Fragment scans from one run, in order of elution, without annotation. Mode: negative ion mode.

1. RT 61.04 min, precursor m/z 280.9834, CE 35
235.0911[7] 236.9619[34] 261.0237[5] 262.9944[74] 265.1700[100]

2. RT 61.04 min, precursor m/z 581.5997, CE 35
175.0246[9] 226.9821[16] 253.9967[9] 265.8486[7] 269.1717[8] 279.3100[11] 281.1166[52] 331.0051[11] 332.2703[16] 339.2705[13] 359.8034[8] 380.9984[23] 401.4149[10] 434.2978[31] 439.3614[8] 449.1627[10] 454.0035[22] 459.5444[11] 501.3668[33] 513.7986[12] 519.3320[12] 520.2213[20] 521.2874[33] 523.6249[38] 535.2317[76] 535.8972[10] 536.8226[19] 538.2333[15] 549.3774[18] 558.5401[22] 561.3205[8] 562.1367[20] 563.0908[100] 563.9753[19] 564.6134[30] 572.0064[20]

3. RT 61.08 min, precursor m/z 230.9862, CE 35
97.1208[6] 141.0422[4] 142.9846[14] 181.0530[14] 186.8654[20] 189.2346[6] 203.1802[8] 213.1927[100] 215.1429[16]

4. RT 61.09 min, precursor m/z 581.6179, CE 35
206.9227[8] 214.0563[7] 219.0558[9] 246.9546[6] 255.0616[21] 269.1129[17] 272.1765[6] 319.3198[9] 353.1671[19] 377.3113[11] 381.0144[6] 415.0439[7] 421.1191[25] 423.7025[27] 431.1068[8] 434.1879[8] 449.2971[7] 454.8995[20] 479.1534[5] 481.8667[20] 486.7135[8] 489.0981[5] 499.3578[11] 501.3266[12] 508.4376[10] 521.6147[37] 528.4321[20] 535.2449[79] 537.1282[43] 545.5285[5] 557.6147[11] 562.4241[29] 563.2726[100] 564.5958[10] 565.8508[15]

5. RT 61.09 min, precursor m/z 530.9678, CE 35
229.1055[27] 258.8249[18] 268.9996[16] 281.0015[100] 288.8763[7] 295.8874[35] 308.2693[25] 320.0247[14] 331.0660[87] 348.7728[25] 360.0413[9] 366.1918[13] 369.2719[13] 380.8629[50] 401.1828[18] 402.0792[11] 412.0375[14] 427.2163[20] 429.3552[9] 434.2246[11] 435.2151[41] 437.3661[27] 443.2469[22] 456.8787[17] 463.3682[27] 470.9781[11] 484.9894[86] 486.8862[29] 492.2041[60] 502.2508[14] 511.1357[47] 511.9944[25] 521.8192[48]

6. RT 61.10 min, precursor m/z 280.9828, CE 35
113.0463[4] 235.1068[15] 237.0147[80] 239.3026[6] 252.9926[14] 261.0460[5] 263.1632[59] 265.0644[100]

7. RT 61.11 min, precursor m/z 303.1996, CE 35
285.2804[100]

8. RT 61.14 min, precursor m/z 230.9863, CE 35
71.0195[8] 74.9019[11] 99.0159[15] 109.0713[7] 136.9397[14] 142.9332[9] 159.1822[7] 169.1181[37] 173.0766[8] 187.0518[76] 188.8050[10] 191.0025[10] 200.9690[17] 212.0967[15] 213.0505[100]

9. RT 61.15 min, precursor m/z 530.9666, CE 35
219.0762[14] 230.1192[25] 269.0289[17] 270.9745[9] 281.0397[38] 288.1431[8] 295.2162[23] 301.2823[33] 326.3349[8] 331.0818[88] 337.1495[11] 360.1221[14] 369.0873[11] 380.9705[29] 387.4417[14] 407.3020[8] 426.2986[9] 434.2419[50] 435.1226[8] 446.6971[18] 458.4694[31] 459.2308[17] 467.3130[19] 469.7050[42] 471.5269[17] 484.3284[36] 484.9946[100] 486.8550[9] 492.5126[17] 495.0530[23] 498.0941[10] 504.5074[31] 507.5602[29] 511.1491[27] 512.2930[31] 513.2252[51]

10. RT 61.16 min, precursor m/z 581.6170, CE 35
169.0915[10] 219.0186[46] 233.0304[21] 281.1447[26] 319.1986[18] 329.2036[48] 330.9692[36] 336.9612[12] 389.2510[38] 392.7335[9] 413.2277[27] 473.3276[45] 491.7220[15] 501.1175[9] 502.3672[42] 507.2618[17] 512.8641[66] 519.2873[44] 521.2377[22] 522.2308[10] 523.6663[27] 525.0187[17] 534.1015[49] 535.1701[68] 538.0635[7] 538.7233[36] 542.9197[100] 544.1926[11] 545.3054[14] 554.0258[18] 562.3882[66] 563.2874[30] 572.7524[40]

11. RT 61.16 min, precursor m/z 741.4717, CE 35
276.9511[8] 505.3660[100] 573.3969[7] 629.4424[10] 657.0579[7] 659.9347[4] 679.6135[9] 695.0553[14] 708.9770[4]

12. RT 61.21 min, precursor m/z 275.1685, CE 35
257.1329[100]

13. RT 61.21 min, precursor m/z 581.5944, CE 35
168.9781[8] 214.1659[17] 217.1174[15] 219.0788[27] 268.8861[16] 279.0250[9] 281.0520[40] 293.1407[11] 319.0837[16] 331.1188[7] 366.3574[17] 371.1231[7] 377.7844[40] 381.1569[100] 405.1718[11] 449.1978[14] 462.3024[13] 464.1701[9] 483.2734[12] 488.8663[16] 489.8199[22] 504.9651[13] 507.3124[11] 518.2751[8] 521.5861[12] 522.8531[42] 536.1381[14] 537.1163[43] 538.1247[48] 540.9872[20] 545.3725[34] 546.4359[21] 550.2870[18] 554.1668[7] 563.4095[22] 564.5192[20]

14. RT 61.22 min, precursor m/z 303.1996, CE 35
285.2921[100]

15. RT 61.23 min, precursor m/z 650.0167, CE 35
339.3568[100] 388.9031[16] 401.4293[7] 409.0503[10] 411.0724[8] 507.5934[9] 521.1425[20] 582.2055[12] 582.8766[18] 587.0493[9] 606.2942[37] 618.6315[84] 626.8106[12] 631.3893[20] 632.2667[46]

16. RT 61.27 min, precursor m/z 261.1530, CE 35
243.1585[100]

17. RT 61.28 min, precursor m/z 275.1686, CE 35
257.2373[100]

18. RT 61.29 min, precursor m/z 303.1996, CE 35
256.9122[4] 285.1778[100]

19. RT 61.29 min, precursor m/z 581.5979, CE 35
265.2206[16] 281.0898[14] 296.2229[18] 309.1995[9] 331.2603[14] 331.9883[26] 358.6914[21] 390.9779[15] 416.3047[20] 444.2863[20] 451.1147[44] 456.4890[27] 465.1284[9] 466.9513[44] 478.7754[14] 484.3544[21] 485.2432[10] 497.1689[20] 501.0920[42] 513.1855[11] 514.2828[10] 518.4147[29] 523.3862[69] 524.7162[11] 534.7040[100] 537.3146[63] 541.1456[14] 545.1746[17] 548.9012[33] 552.7101[14] 553.3407[11] 561.0798[37] 563.0730[51] 563.8892[14]

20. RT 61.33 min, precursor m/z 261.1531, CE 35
243.2482[100]

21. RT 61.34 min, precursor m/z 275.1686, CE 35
257.2500[100]

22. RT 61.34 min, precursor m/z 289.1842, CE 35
271.2323[100]

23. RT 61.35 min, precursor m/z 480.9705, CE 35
168.8285[35] 189.1559[13] 219.0463[32] 220.8722[10] 231.2299[33] 245.0679[20] 250.1278[8] 281.0498[69] 282.0443[21] 283.1074[10] 322.0729[9] 331.0867[77] 332.0544[18] 351.3595[10] 379.0595[10] 393.3198[49] 394.2498[7] 406.9003[15] 408.4604[6] 409.1336[45] 411.0441[32] 419.1669[20] 435.4486[72] 436.2731[51] 437.1089[42] 442.8418[7] 444.9951[97] 447.3026[8] 462.0711[30] 463.2061[100] 464.5701[10] 479.3680[6]

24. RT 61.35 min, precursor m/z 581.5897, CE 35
169.0588[63] 243.2563[16] 269.0942[23] 280.9496[23] 319.1541[23] 321.1313[34] 332.1758[18] 338.7673[62] 373.1794[18] 375.2883[22] 381.0777[100] 430.9803[79] 434.3206[18] 465.3450[18] 476.1069[17] 489.1400[24] 492.8509[83] 497.2151[29] 503.4014[22] 509.5623[27] 515.0806[28] 519.2762[57] 519.9824[34] 520.6844[64] 534.1575[41] 536.2789[21] 536.9890[41] 538.4254[32] 549.5506[35] 551.4288[92] 552.9495[21] 553.7630[51] 561.9954[33] 563.1889[82] 563.8231[60] 567.0538[23]

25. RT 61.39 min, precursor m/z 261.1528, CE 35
243.1620[100]

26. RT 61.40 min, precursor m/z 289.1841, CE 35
271.1507[100]

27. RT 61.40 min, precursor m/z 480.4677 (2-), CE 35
152.9903[15] 168.8224[11] 220.1723[12] 229.1508[9] 245.0069[100] 251.2127[6] 270.0055[7] 280.9977[79] 301.2830[20] 313.3047[16] 325.0705[21] 331.0851[72] 342.0086[9] 377.4729[24] 380.0355[8] 388.6530[6] 406.1891[14] 409.4562[11] 415.3447[9] 419.0250[21] 421.1613[26] 422.1533[19] 424.6458[19] 429.4720[12] 434.2357[28] 435.0933[7] 436.3636[27] 444.7791[16] 445.3819[46] 461.1911[28] 462.5536[31] 463.7121[26] 471.2672[30] 695.6971[13] 792.6612[23] 942.7719[29]

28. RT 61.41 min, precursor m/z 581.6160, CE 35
200.9146[7] 231.2887[6] 280.9578[19] 319.0975[20] 320.0466[6] 328.0864[7] 339.4114[11] 375.4070[8] 377.9723[11] 381.0851[26] 383.0890[20] 418.3723[9] 431.1138[22] 434.4150[14] 441.1982[8] 449.4304[19] 490.8057[18] 491.9971[9] 501.5141[9] 505.3011[8] 507.4894[10] 511.0944[10] 513.1818[18] 519.3829[21] 521.9342[6] 535.1196[8] 535.8389[8] 541.0861[13] 545.3566[13] 546.1033[7] 547.3672[9] 550.4576[10] 560.6187[19] 563.8292[100] 564.5495[19] 572.3049[10]

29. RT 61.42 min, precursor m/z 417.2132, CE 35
125.0322[8] 173.1025[56] 187.1497[35] 247.2104[62] 261.2487[100] 267.0995[6] 301.0644[7] 326.9661[10] 333.3694[6] 348.3051[15] 349.1770[8] 371.1954[62] 373.3029[48] 378.9336[6] 389.4660[4] 398.3008[11] 399.3558[56] 407.6954[5] 408.4234[14] 409.3853[6]

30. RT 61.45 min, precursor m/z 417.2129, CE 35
153.1343[6] 173.1054[66] 180.1290[5] 187.0264[97] 211.0729[6] 226.9887[4] 247.1866[100] 252.2432[6] 261.1962[74] 312.2157[4] 329.1575[11] 332.9843[6] 337.2748[4] 339.1331[15] 343.2350[6] 353.1627[24] 357.3795[29] 358.1378[9] 371.1758[29] 372.2242[9] 373.4211[59] 383.4360[8] 398.4533[21] 399.3588[12] 402.3131[4]

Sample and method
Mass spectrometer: LTQ-FT (Thermo Fisher Scientific)
Sample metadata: blank injection
Title: LC-MS analysis of parsley
Accession: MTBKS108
